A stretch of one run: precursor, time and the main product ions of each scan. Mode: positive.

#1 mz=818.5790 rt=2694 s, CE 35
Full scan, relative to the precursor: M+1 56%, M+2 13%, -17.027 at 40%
<peaks>
	639.4096,999
	335.3562,663
	775.1762,194
	783.5463,126
	773.2465,109
	646.2285,97
	547.6535,95
	621.5831,94
	459.7012,77
	405.0173,71
	526.6982,70
	515.6008,60
	647.6916,59
	508.3048,55
</peaks>

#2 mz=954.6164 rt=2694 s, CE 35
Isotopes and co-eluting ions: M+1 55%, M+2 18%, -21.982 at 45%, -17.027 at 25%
<peaks>
	613.4216,999
	659.3161,674
	935.6065,466
	660.3102,237
	867.3832,216
	503.4688,206
	595.3444,190
	661.3431,179
	405.3491,172
	936.4812,168
	437.7312,140
	805.6609,130
	891.4658,127
	485.1195,123
</peaks>

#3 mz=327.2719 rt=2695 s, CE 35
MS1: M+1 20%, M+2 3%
<peaks>
	309.2003,999
	215.0559,161
	233.0662,160
	249.2075,77
	229.1530,76
	291.1836,67
	227.0691,56
	153.1026,53
	213.1213,51
	228.1602,47
	251.1760,45
	129.0282,40
	143.0886,32
	281.1610,32
</peaks>

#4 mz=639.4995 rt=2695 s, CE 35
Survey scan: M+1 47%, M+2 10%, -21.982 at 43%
<peaks>
	621.3811,999
	547.4162,544
	529.5068,158
	565.3809,133
	337.3693,104
	555.4937,87
	583.4082,66
	285.2942,64
	287.2177,63
	603.4671,62
	335.2621,62
	389.3046,62
	269.2768,48
	473.4108,47
</peaks>

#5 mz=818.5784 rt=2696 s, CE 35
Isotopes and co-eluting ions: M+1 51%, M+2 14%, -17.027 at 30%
<peaks>
	639.4146,999
	335.2701,422
	621.3885,152
	783.3885,95
	337.3030,55
	547.4946,54
	361.2510,46
	801.1911,31
</peaks>

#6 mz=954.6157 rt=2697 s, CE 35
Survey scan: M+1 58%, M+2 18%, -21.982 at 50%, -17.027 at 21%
<peaks>
	613.4457,999
	697.4308,422
	935.7919,379
	595.6232,252
	659.3102,236
	660.3667,180
	873.4568,150
	893.8395,126
	833.6823,122
	593.8647,120
	870.1442,91
	757.3773,89
	711.6494,81
	781.6286,77
</peaks>

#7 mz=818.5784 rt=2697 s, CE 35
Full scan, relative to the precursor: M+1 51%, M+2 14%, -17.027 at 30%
<peaks>
	640.2000,999
	335.3728,853
	773.3509,840
	622.0505,770
	587.5234,585
	769.3644,461
	556.5894,448
	801.5931,382
	541.2913,360
	588.9819,360
	507.5074,357
	645.4006,336
	770.7505,322
	760.3879,310
</peaks>

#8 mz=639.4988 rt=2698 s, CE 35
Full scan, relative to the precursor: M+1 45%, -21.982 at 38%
<peaks>
	621.4303,999
	547.4116,496
	529.4162,149
	565.4268,142
	335.1529,118
	603.4398,67
	583.5296,65
	359.3225,63
	337.4103,61
	555.2232,57
	287.3421,54
	285.2607,45
	387.3049,43
	333.2775,43
</peaks>

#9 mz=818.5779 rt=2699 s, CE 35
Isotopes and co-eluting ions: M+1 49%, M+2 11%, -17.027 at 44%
<peaks>
	639.4623,999
	335.2876,483
	621.5380,179
	783.2995,68
	337.3300,53
	547.4907,51
	361.2696,38
	287.3386,34
	801.1982,34
	765.4462,31
</peaks>

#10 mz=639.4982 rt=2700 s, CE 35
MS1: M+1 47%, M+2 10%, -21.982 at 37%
<peaks>
	621.5178,999
	547.5341,480
	529.5413,143
	565.5916,139
	335.2562,111
	337.3134,102
	287.2486,82
	569.4947,74
	555.2771,72
	541.5304,56
	461.3406,55
	515.4647,55
	359.2491,54
	603.3573,53
</peaks>

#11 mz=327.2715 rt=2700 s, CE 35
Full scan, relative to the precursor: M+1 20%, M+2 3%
<peaks>
	309.2674,999
	215.0267,99
	213.0907,68
	233.1222,54
	291.1082,47
	227.0233,41
	129.1153,31
	281.2388,30
</peaks>

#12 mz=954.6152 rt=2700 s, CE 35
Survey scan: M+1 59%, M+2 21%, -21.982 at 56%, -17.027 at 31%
<peaks>
	613.5864,999
	659.4915,652
	935.8342,431
	660.5106,328
	937.0007,248
	595.3600,192
	539.3881,144
	682.9658,124
	401.1930,113
	667.3428,109
	515.4822,107
	697.4781,104
	872.3928,102
	643.2717,97
</peaks>

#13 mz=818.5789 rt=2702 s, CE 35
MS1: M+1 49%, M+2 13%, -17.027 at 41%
<peaks>
	639.4217,999
	335.2544,388
	621.4478,138
	783.3669,70
	337.1937,61
	547.4683,57
	361.2469,50
</peaks>

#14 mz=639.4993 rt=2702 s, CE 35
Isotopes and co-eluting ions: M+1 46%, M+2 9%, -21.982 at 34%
<peaks>
	621.4402,999
	547.5442,489
	529.4767,149
	565.4960,149
	335.3141,118
	337.2833,104
	285.2372,90
	287.2729,70
	603.5414,67
	361.3090,61
	269.3010,56
	359.3084,52
	555.3100,50
	409.3275,48
</peaks>

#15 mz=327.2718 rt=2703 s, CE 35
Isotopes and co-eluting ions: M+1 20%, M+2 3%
<peaks>
	309.2379,999
	249.2542,79
	213.1186,66
	226.9750,59
	215.1414,50
	155.0230,45
	291.1859,37
	143.1111,34
</peaks>

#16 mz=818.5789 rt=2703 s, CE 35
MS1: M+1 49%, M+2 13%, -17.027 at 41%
<peaks>
	801.3889,999
	640.5668,581
	639.8177,520
	563.4133,294
	781.3823,259
	453.8718,257
	335.3365,244
	559.6704,221
	802.1621,206
	714.1644,204
	397.2153,183
	398.2281,181
	281.1722,151
	543.5342,150
</peaks>

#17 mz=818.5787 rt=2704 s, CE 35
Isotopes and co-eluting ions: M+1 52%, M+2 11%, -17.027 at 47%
<peaks>
	639.4424,999
	335.2543,400
	621.4318,161
	783.3456,95
	337.2094,63
	361.3762,47
	547.4219,46
	287.2720,32
</peaks>

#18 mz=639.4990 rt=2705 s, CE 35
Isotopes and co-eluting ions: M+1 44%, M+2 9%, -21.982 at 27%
<peaks>
	621.4434,999
	547.4250,531
	565.4277,183
	529.4536,154
	337.2775,113
	335.2651,112
	285.3078,88
	287.2718,80
	555.4257,66
	569.4097,65
	603.5367,59
	475.1599,48
	487.5375,46
	473.4557,46
</peaks>

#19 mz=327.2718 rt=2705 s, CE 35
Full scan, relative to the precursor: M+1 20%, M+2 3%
<peaks>
	309.1578,999
	249.2319,86
	213.0800,64
	227.1364,61
	129.1444,39
	215.0605,37
</peaks>

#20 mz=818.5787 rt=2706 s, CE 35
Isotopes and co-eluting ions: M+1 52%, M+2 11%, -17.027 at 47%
<peaks>
	787.3649,999
	640.5462,886
	493.2296,401
	546.4573,328
	642.4350,318
	807.4124,299
	261.1094,294
	695.9866,290
	410.3386,290
	639.4630,261
	537.9526,242
	784.3174,237
	679.0302,228
	438.8868,224
</peaks>

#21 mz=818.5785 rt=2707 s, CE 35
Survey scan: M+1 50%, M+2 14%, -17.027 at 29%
<peaks>
	639.4482,999
	335.2271,352
	621.4615,125
	783.2599,85
	337.3424,58
	547.4283,44
</peaks>

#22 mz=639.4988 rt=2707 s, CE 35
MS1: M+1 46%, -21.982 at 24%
<peaks>
	621.4489,999
	547.4618,572
	529.4811,180
	565.5082,162
	335.3362,110
	555.3447,86
	287.3200,83
	337.3203,82
	603.5856,64
	445.3692,49
	267.2588,47
	527.5508,47
	515.3289,45
	359.3072,44
</peaks>

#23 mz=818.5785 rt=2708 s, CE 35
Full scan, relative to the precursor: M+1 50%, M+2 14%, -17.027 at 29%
<peaks>
	640.4262,999
	639.5531,547
	335.3976,292
	622.6378,278
	802.3475,225
	328.2133,190
	338.2889,144
	336.1877,143
	644.2008,135
	784.2650,133
	530.5715,127
	547.5394,119
	801.3481,102
	729.0497,98
</peaks>

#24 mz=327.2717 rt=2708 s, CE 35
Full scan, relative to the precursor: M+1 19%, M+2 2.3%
<peaks>
	309.1995,999
	213.1785,65
	227.0958,64
	291.2581,46
	129.1015,46
	281.0640,39
	143.1357,32
	296.2553,31
</peaks>

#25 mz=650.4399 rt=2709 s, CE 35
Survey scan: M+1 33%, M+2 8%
<peaks>
	184.1755,999
	632.5299,102
	575.4955,82
	496.3853,61
	394.3393,60
	478.4181,42
</peaks>

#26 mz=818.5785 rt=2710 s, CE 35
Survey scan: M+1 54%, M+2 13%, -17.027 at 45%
<peaks>
	639.4161,999
	335.3514,394
	621.4305,166
	337.2685,66
	783.4821,60
	547.4871,56
	361.3090,40
	801.2391,32
</peaks>

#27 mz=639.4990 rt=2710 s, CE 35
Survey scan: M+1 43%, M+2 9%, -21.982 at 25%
<peaks>
	621.5016,999
	547.4649,574
	529.3624,204
	565.4944,154
	335.3024,137
	555.4722,99
	337.2642,96
	287.3371,93
	603.4442,74
	285.3400,64
	527.3834,52
	299.3472,52
	611.4819,50
	389.3184,50
</peaks>

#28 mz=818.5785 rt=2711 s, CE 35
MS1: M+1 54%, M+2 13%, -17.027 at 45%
<peaks>
	640.7023,999
	801.0605,951
	336.3354,773
	769.7010,669
	801.6730,663
	622.4549,533
	774.6976,524
	727.2146,503
	784.2932,501
	269.2286,480
	443.2521,400
	713.2493,325
	680.2183,300
	417.4775,276
</peaks>

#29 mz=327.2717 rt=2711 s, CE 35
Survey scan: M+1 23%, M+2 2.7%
<peaks>
	309.1531,999
	249.1919,97
	213.0909,70
	129.0090,56
	296.1943,49
	227.1666,45
	291.2389,43
	143.0980,41
	281.2374,34
	155.0607,31
</peaks>

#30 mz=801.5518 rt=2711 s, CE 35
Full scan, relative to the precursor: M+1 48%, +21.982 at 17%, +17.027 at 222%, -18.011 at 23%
<peaks>
	639.3548,999
	783.4798,546
	660.3575,269
	757.6912,233
	747.3227,158
	593.5151,155
	709.7809,153
	335.2315,145
	431.4493,138
	764.8746,136
	685.4888,130
	740.7552,121
	639.9869,112
	395.0351,112
</peaks>

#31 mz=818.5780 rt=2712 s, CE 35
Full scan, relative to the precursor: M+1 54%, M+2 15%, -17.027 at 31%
<peaks>
	639.4652,999
	335.2659,387
	621.3747,145
	783.3356,94
	547.4690,67
	337.2484,55
	361.3774,46
</peaks>

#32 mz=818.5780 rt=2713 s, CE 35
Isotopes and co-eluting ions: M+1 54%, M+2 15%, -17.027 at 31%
<peaks>
	640.3618,999
	784.2119,315
	335.1681,227
	801.4236,206
	336.1819,129
	745.3729,111
	287.2806,98
	391.2749,95
	548.4880,74
	565.2794,74
	640.9810,68
	254.8707,67
	739.6467,66
	649.4969,64
</peaks>

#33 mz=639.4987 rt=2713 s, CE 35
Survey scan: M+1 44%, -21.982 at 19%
<peaks>
	621.4399,999
	547.4618,527
	565.5806,200
	529.4752,184
	335.3007,92
	603.4106,85
	337.3511,82
	555.4113,80
	287.2752,79
	285.2986,67
	463.3774,52
	541.5181,48
	473.3432,44
	381.2946,43
</peaks>

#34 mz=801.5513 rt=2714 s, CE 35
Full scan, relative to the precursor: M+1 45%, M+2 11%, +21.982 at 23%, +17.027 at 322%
<peaks>
	639.6061,999
	783.6482,721
	765.3013,402
	729.8414,277
	545.6494,268
	782.8183,250
	747.6094,177
	723.5784,175
	660.4888,173
	758.5842,157
	653.5882,148
	547.5830,141
	504.3956,140
	507.3564,131
</peaks>

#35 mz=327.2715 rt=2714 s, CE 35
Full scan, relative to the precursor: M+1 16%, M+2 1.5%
<peaks>
	309.1414,999
	249.2367,109
	296.1555,93
	213.0557,74
	227.1913,59
	291.1896,49
	155.1554,34
	129.1190,34
	143.0581,33
</peaks>

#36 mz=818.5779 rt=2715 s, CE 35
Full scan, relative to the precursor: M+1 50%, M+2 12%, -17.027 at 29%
<peaks>
	639.4052,999
	335.3385,424
	621.4925,190
	783.3455,77
	337.3155,68
	361.2828,51
	547.4421,44
	800.6807,39
	287.2919,33
	497.3063,32
	529.4378,30
</peaks>

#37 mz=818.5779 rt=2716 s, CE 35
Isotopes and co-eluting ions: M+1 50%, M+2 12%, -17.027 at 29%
<peaks>
	640.2664,999
	335.3040,517
	504.1080,177
	783.4861,154
	665.2337,142
	785.3334,135
	621.7377,133
	489.5078,128
	359.1510,105
	619.2492,102
	471.2454,99
	328.2763,99
	801.2466,92
	337.1041,90
</peaks>

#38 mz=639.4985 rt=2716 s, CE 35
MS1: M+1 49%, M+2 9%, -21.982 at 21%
<peaks>
	621.4616,999
	547.4922,456
	529.4234,202
	335.2612,130
	565.5260,125
	337.3533,97
	603.6298,81
	287.3428,69
	555.5641,61
	269.2902,48
	569.5406,45
	583.4676,44
	283.2402,44
	501.3828,44
</peaks>

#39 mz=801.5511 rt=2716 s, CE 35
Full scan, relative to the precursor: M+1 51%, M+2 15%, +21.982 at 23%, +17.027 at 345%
<peaks>
	639.7705,999
	783.2988,705
	660.6431,283
	765.4540,264
	757.8196,167
	638.9980,147
	681.3946,144
	729.5611,137
	515.6181,105
	442.1675,103
	743.8725,102
	747.5519,98
	661.3112,86
	613.6606,84
</peaks>

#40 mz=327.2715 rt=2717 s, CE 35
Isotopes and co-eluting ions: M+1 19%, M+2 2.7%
<peaks>
	309.2466,999
	296.3095,86
	213.0608,69
	227.0845,58
	291.1832,46
	281.2011,44
	129.1013,34
</peaks>

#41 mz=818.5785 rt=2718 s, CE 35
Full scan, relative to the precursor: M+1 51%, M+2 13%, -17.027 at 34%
<peaks>
	639.4543,999
	335.2573,395
	621.4055,162
	783.3624,90
	547.5190,63
	337.3455,58
	361.4291,39
</peaks>

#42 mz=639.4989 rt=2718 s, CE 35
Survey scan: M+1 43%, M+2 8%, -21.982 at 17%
<peaks>
	621.4402,999
	547.5637,484
	529.4998,158
	565.3613,151
	335.1829,98
	337.2619,81
	287.2681,80
	285.2834,78
	555.5588,77
	603.4406,64
	269.1954,55
	359.3024,53
	361.4273,48
	389.4613,44
</peaks>

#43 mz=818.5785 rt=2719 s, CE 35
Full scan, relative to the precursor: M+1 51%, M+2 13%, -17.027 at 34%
<peaks>
	640.5849,999
	801.7277,805
	694.6917,640
	659.4174,412
	593.1060,386
	287.1957,343
	802.4394,340
	648.0284,319
	537.2954,307
	336.2078,301
	378.1652,257
	335.3757,257
	535.5016,236
	421.3904,227
</peaks>

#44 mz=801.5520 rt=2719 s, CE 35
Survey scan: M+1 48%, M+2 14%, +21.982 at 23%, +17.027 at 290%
<peaks>
	639.5481,999
	783.5240,411
	765.4341,352
	747.3862,181
	621.5939,133
	615.4462,87
	444.4414,87
	663.2285,76
	446.8973,63
	445.1193,62
	565.3539,61
	687.5739,59
	714.5715,58
	638.8405,54
</peaks>

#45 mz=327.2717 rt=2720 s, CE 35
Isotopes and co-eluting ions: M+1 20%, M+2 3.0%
<peaks>
	309.1501,999
	296.2378,78
	213.1488,72
	227.0781,58
	291.2343,46
	281.1373,43
	143.1359,39
	129.0675,39
</peaks>

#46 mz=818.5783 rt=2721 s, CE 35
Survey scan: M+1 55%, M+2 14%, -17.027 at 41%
<peaks>
	639.4099,999
	335.3062,380
	621.4708,161
	783.2082,94
	547.5726,56
	337.3487,53
	361.3378,37
</peaks>

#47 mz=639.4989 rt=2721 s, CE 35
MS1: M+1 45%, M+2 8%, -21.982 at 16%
<peaks>
	621.4395,999
	547.3895,527
	529.4685,147
	565.3848,146
	335.3000,119
	337.3653,90
	287.2756,84
	603.4016,83
	285.3018,75
	555.4974,71
	359.3511,53
	501.3503,49
	361.3409,47
	267.3271,47
</peaks>

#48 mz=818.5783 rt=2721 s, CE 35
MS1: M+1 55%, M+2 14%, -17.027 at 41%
<peaks>
	640.5114,999
	492.2660,321
	802.0283,261
	783.5887,219
	575.7972,193
	676.4013,176
	801.1921,169
	361.3276,163
	579.4822,149
	383.0325,144
	566.8257,142
	507.1923,142
	580.6404,137
	351.2115,124
</peaks>

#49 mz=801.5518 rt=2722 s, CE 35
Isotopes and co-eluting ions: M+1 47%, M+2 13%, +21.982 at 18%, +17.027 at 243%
<peaks>
	639.4773,999
	783.4292,715
	765.6859,241
	723.2986,183
	660.0560,136
	729.5426,133
	660.7700,127
	720.5993,123
	519.4097,115
	693.6984,107
	686.5891,89
	255.1111,88
	705.4687,84
	655.3950,66
</peaks>

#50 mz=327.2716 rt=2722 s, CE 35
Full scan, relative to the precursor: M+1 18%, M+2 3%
<peaks>
	309.1829,999
	296.3026,80
	249.0671,72
	227.0956,60
	213.1342,57
	129.1223,48
	143.1155,37
	291.2593,34
	281.1237,31
</peaks>

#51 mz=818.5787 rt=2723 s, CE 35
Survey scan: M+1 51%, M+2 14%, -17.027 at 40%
<peaks>
	639.4452,999
	335.2228,369
	621.5312,176
	783.3541,85
	547.4742,61
	337.3898,56
	361.3068,45
</peaks>

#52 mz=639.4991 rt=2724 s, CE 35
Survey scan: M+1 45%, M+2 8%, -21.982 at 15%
<peaks>
	621.5321,999
	547.3952,449
	565.4649,161
	529.4195,127
	335.2845,102
	337.3702,77
	555.3369,74
	287.3410,71
	603.4962,67
	285.1952,60
	361.2750,54
	541.4869,52
	487.3783,50
	583.4846,50
</peaks>

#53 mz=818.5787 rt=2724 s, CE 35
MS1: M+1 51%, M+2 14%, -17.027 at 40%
<peaks>
	640.6663,999
	678.3962,350
	801.2188,270
	400.3740,267
	523.4135,247
	639.8193,206
	287.2454,189
	515.8298,189
	336.2964,175
	511.4235,165
	733.4755,164
	647.3194,154
	770.6806,152
	748.3643,143
</peaks>

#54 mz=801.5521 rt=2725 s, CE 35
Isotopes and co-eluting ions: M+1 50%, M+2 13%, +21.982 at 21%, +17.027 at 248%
<peaks>
	639.4998,999
	783.4927,434
	729.5342,220
	663.4402,214
	765.2117,192
	755.4610,135
	723.5474,116
	705.4831,114
	747.4785,111
	758.4705,111
	641.4948,101
	447.3135,82
	727.4458,79
	697.4030,77
</peaks>

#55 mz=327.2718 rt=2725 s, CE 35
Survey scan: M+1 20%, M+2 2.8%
<peaks>
	309.1550,999
	296.1446,135
	249.1688,95
	213.1616,67
	291.2645,60
	227.1182,49
	129.1434,43
	143.1888,36
	281.0510,34
</peaks>

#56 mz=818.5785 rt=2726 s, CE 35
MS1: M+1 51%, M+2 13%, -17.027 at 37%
<peaks>
	639.4462,999
	335.2438,400
	621.4409,174
	783.3795,76
	337.2175,68
	547.4629,50
	361.2106,41
</peaks>

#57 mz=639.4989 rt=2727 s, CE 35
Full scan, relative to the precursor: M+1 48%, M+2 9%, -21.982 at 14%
<peaks>
	621.4606,999
	547.4310,574
	565.4683,137
	335.2399,130
	529.3996,118
	337.3437,97
	287.3021,80
	555.5030,70
	527.3935,69
	603.6248,62
	267.2001,54
	471.4243,41
	269.1957,39
	359.2301,38
</peaks>

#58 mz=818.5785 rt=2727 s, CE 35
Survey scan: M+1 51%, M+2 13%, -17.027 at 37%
<peaks>
	641.0046,999
	621.5121,847
	640.2377,820
	766.2330,476
	706.6500,354
	590.6270,352
	622.4993,333
	737.5331,325
	478.0887,316
	802.1254,297
	560.9611,296
	337.3487,289
	799.9654,266
	736.4245,260
</peaks>

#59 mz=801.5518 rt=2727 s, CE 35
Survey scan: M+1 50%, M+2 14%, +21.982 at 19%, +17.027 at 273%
<peaks>
	639.5804,999
	782.9565,675
	783.5897,600
	660.6273,458
	765.4287,235
	705.5886,170
	445.4725,161
	497.2879,154
	678.7216,146
	671.5625,136
	477.3036,125
	723.2661,113
	621.3047,103
	335.2188,94
</peaks>

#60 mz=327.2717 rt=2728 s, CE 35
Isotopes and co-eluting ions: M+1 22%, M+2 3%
<peaks>
	309.1428,999
	296.2471,161
	213.1400,67
	227.2678,52
	291.2988,43
	128.9380,39
	143.1089,34
	281.1887,31
</peaks>

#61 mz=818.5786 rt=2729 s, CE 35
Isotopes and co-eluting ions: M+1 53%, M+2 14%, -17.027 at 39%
<peaks>
	639.4124,999
	335.3262,404
	621.4367,148
	783.4693,69
	337.2466,64
	547.4220,52
	361.3614,41
	782.8340,36
</peaks>

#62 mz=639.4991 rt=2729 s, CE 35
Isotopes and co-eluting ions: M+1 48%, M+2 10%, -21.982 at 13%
<peaks>
	621.5087,999
	547.4626,538
	565.4374,185
	529.5053,168
	337.3665,108
	335.3011,99
	287.2044,77
	285.2935,66
	555.5128,65
	359.1732,53
	267.3121,52
	603.4611,49
	463.4254,49
	527.3878,46
</peaks>

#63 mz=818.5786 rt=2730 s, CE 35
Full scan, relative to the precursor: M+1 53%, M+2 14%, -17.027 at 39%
<peaks>
	639.5568,999
	622.6758,552
	801.3464,491
	641.8201,469
	784.1308,448
	765.8303,382
	660.1186,334
	640.3915,328
	477.1432,299
	527.3605,276
	605.5137,267
	335.3893,265
	497.0287,254
	604.7154,252
</peaks>

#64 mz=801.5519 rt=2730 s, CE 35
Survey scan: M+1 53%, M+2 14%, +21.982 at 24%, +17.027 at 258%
<peaks>
	639.4797,999
	783.2336,580
	765.5072,475
	660.5043,232
	757.9963,185
	687.0208,174
	479.2037,161
	453.4916,155
	547.4858,141
	557.5345,138
	460.5363,125
	531.6073,119
	783.9007,117
	767.6668,113
</peaks>

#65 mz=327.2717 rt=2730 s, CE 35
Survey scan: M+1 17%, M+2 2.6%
<peaks>
	309.1320,999
	296.2565,121
	227.1872,56
	213.1310,50
	281.2023,40
	142.9660,39
</peaks>

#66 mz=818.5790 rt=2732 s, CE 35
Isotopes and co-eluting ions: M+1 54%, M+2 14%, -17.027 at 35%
<peaks>
	639.4121,999
	335.3530,360
	621.5020,168
	783.4752,75
	337.2814,64
	547.5790,61
	361.2778,34
	287.1860,31
</peaks>

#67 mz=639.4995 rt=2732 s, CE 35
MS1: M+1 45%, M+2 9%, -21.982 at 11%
<peaks>
	621.4233,999
	547.5754,488
	529.5193,145
	565.5107,145
	335.3972,112
	337.2547,79
	287.3525,71
	555.5562,68
	603.4761,60
	361.2831,52
	515.4360,50
	359.3437,45
	546.9667,44
	501.2788,43
</peaks>

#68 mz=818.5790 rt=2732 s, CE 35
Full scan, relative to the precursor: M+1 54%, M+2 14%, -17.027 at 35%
<peaks>
	640.0803,999
	784.2319,441
	800.7591,252
	731.3020,222
	336.4111,192
	773.0106,160
	678.7137,155
	616.3354,138
	335.7894,135
	335.1792,133
	660.7859,117
	530.5054,117
	362.4390,116
	253.0827,107
</peaks>

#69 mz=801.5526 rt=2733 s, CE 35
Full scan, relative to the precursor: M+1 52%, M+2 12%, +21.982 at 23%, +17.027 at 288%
<peaks>
	639.6102,999
	783.4235,578
	765.5245,399
	660.8565,257
	660.1993,214
	747.4770,172
	595.5898,164
	781.4243,153
	681.6063,133
	565.8127,130
	347.7202,128
	403.4926,105
	531.4902,100
	335.2130,99
</peaks>

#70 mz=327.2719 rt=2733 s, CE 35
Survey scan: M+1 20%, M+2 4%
<peaks>
	309.1605,999
	296.2179,181
	249.1528,82
	213.0780,62
	291.2641,61
	227.1832,53
	129.1021,43
	143.1024,35
	281.3417,33
</peaks>

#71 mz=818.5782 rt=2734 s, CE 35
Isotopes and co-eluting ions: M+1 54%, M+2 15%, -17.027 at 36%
<peaks>
	639.4156,999
	335.2040,355
	621.4734,159
	783.2353,71
	337.3837,67
	547.3915,65
	361.3217,46
</peaks>

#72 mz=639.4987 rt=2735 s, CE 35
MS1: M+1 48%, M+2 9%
<peaks>
	621.4121,999
	547.5829,493
	565.3896,162
	529.4426,146
	555.4814,100
	337.2375,97
	335.4159,94
	287.2111,93
	603.4796,63
	285.3127,61
	541.3730,54
	361.3707,45
	463.4936,42
	487.3887,42
</peaks>

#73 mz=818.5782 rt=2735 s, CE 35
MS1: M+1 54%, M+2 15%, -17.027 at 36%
<peaks>
	640.5422,999
	678.2634,582
	335.3515,579
	801.5095,492
	784.3644,476
	639.8006,343
	622.4429,333
	612.3335,310
	775.7109,216
	722.8930,215
	800.6985,212
	548.7039,195
	773.0512,193
	465.2526,180
</peaks>

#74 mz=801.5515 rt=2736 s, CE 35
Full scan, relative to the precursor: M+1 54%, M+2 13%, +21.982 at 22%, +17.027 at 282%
<peaks>
	639.5583,999
	783.3510,519
	765.3320,324
	637.3049,211
	747.5350,175
	729.3777,129
	746.7584,127
	743.7449,108
	627.4208,104
	616.7117,99
	529.6714,98
	622.0102,97
	441.2725,96
	783.9980,90
</peaks>

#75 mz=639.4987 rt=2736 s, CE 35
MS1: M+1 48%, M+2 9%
<peaks>
	621.5004,999
	622.4655,893
	547.4759,630
	548.5412,507
	565.4584,222
	529.4980,219
	337.3121,174
	566.4506,159
	623.2832,153
	530.5006,150
	335.2433,105
	285.2659,100
	555.3970,100
	603.5134,91
</peaks>

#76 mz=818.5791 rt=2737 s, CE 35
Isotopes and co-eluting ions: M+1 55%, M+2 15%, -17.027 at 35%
<peaks>
	639.4096,999
	335.2416,371
	621.4748,171
	783.4087,90
	337.3107,75
	361.3431,48
	547.5026,47
	801.0005,41
</peaks>

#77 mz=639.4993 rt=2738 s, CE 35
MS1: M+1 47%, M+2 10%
<peaks>
	621.4356,999
	547.3759,486
	529.3715,152
	565.3859,128
	335.1984,97
	287.2567,71
	337.3671,70
	285.2027,62
	555.3967,53
	269.2523,44
	603.4648,44
	267.2523,43
	361.3290,43
	359.3893,39
</peaks>

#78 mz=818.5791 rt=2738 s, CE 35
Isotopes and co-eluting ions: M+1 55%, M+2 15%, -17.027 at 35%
<peaks>
	640.6263,999
	639.8716,318
	335.2950,211
	521.5519,184
	673.6721,173
	801.4722,168
	657.1815,131
	757.4911,131
	412.0136,124
	786.4956,90
	509.4134,89
	337.1073,81
	759.5517,77
	733.2903,72
</peaks>

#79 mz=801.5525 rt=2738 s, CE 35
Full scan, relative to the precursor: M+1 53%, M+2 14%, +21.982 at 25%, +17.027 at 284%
<peaks>
	639.5283,999
	783.3311,459
	765.5446,161
	747.2142,116
	637.5506,106
	678.6534,72
	339.3821,68
	784.0729,61
	604.8771,60
	559.4578,59
	449.4006,56
	395.8453,54
	335.2997,51
	615.5656,50
</peaks>

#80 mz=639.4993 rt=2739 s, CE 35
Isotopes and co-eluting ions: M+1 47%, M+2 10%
<peaks>
	622.5010,999
	621.4452,866
	548.5710,452
	547.3876,447
	530.3856,183
	565.5042,174
	566.5306,131
	529.3144,121
	623.4065,94
	285.1782,87
	337.2961,85
	335.2235,74
	603.4651,72
	287.2087,69
</peaks>

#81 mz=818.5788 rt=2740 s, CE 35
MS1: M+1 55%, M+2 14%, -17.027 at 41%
<peaks>
	639.4165,999
	335.1929,367
	621.4851,156
	783.3560,81
	337.2778,70
	547.4590,56
	361.2987,43
</peaks>

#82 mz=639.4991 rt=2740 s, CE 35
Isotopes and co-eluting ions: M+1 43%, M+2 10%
<peaks>
	621.4241,999
	547.4234,478
	565.4813,177
	529.5137,157
	335.1879,111
	337.2521,94
	285.3071,77
	463.3110,59
	603.5438,55
	359.3260,52
	287.3275,51
	555.4652,50
	363.3151,46
	381.4257,45
</peaks>

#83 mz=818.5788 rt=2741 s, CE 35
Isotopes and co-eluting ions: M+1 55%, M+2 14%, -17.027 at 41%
<peaks>
	640.4783,999
	801.5985,459
	335.2166,407
	639.6724,261
	622.7166,211
	731.7930,187
	799.5737,186
	763.4266,184
	783.2734,179
	775.6279,171
	776.6226,161
	782.5395,155
	647.4691,151
	792.2967,146
</peaks>

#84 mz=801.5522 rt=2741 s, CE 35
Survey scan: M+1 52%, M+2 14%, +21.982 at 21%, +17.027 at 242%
<peaks>
	639.4915,999
	783.4483,514
	765.4907,262
	758.6723,166
	723.7844,166
	660.4706,145
	541.4901,140
	547.2919,124
	723.1506,124
	782.8383,102
	751.7660,100
	741.6663,93
	637.2759,93
	479.3113,90
</peaks>

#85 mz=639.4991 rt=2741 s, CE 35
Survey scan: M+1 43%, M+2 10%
<peaks>
	621.5483,999
	622.4698,919
	548.5701,513
	547.4544,489
	529.4964,179
	565.4872,177
	566.4777,175
	530.4734,161
	623.4932,112
	285.2303,93
	335.2323,87
	337.2537,76
	620.9060,63
	556.4443,62
</peaks>

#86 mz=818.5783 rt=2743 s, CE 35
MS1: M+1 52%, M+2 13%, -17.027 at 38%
<peaks>
	639.4533,999
	335.2598,351
	621.4539,159
	783.3869,88
	337.2843,71
	547.4906,59
	361.2525,43
</peaks>

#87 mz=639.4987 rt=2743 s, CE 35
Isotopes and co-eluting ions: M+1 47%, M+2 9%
<peaks>
	621.4551,999
	547.4069,503
	529.4306,169
	565.5134,131
	335.2685,106
	555.5021,85
	287.3201,85
	337.3758,79
	285.2284,68
	603.5468,64
	359.3109,52
	269.2630,52
	267.3247,47
	515.4576,47
</peaks>

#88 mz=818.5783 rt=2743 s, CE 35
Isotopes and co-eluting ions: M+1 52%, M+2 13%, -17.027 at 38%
<peaks>
	640.4200,999
	801.0447,468
	335.2806,364
	738.6132,204
	509.2647,203
	391.1424,174
	336.2419,166
	631.4989,158
	337.2520,155
	488.5237,151
	566.3441,133
	577.4943,121
	685.3895,114
	746.5881,110
</peaks>

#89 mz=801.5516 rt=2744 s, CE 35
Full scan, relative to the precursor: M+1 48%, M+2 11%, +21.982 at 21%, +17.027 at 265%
<peaks>
	639.4269,999
	783.4637,546
	765.5319,325
	747.6629,167
	651.3561,138
	547.2767,118
	637.3506,117
	734.5425,85
	723.9109,79
	717.7686,78
	752.3890,78
	731.4221,73
	782.5061,73
	705.4906,69
</peaks>

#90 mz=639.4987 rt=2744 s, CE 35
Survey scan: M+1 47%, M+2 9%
<peaks>
	621.4645,999
	622.5011,657
	547.4099,511
	548.4568,423
	565.3856,165
	566.5699,162
	529.4075,153
	335.2186,108
	337.3331,96
	285.2529,94
	623.3736,92
	530.3524,81
	287.3242,74
	556.5167,70
</peaks>

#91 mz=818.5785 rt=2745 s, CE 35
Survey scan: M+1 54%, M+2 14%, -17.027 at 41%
<peaks>
	639.4096,999
	335.1943,343
	621.5256,161
	783.2899,116
	337.3444,65
	547.3600,65
	361.3428,48
</peaks>

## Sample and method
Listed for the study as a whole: Physcomitrium patens, blank sample
Acquired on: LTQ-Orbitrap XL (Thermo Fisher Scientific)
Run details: organism: Physcomitrium patens; strain: Gransden; treatment: 18O treatment; tissue: gametophore
Project: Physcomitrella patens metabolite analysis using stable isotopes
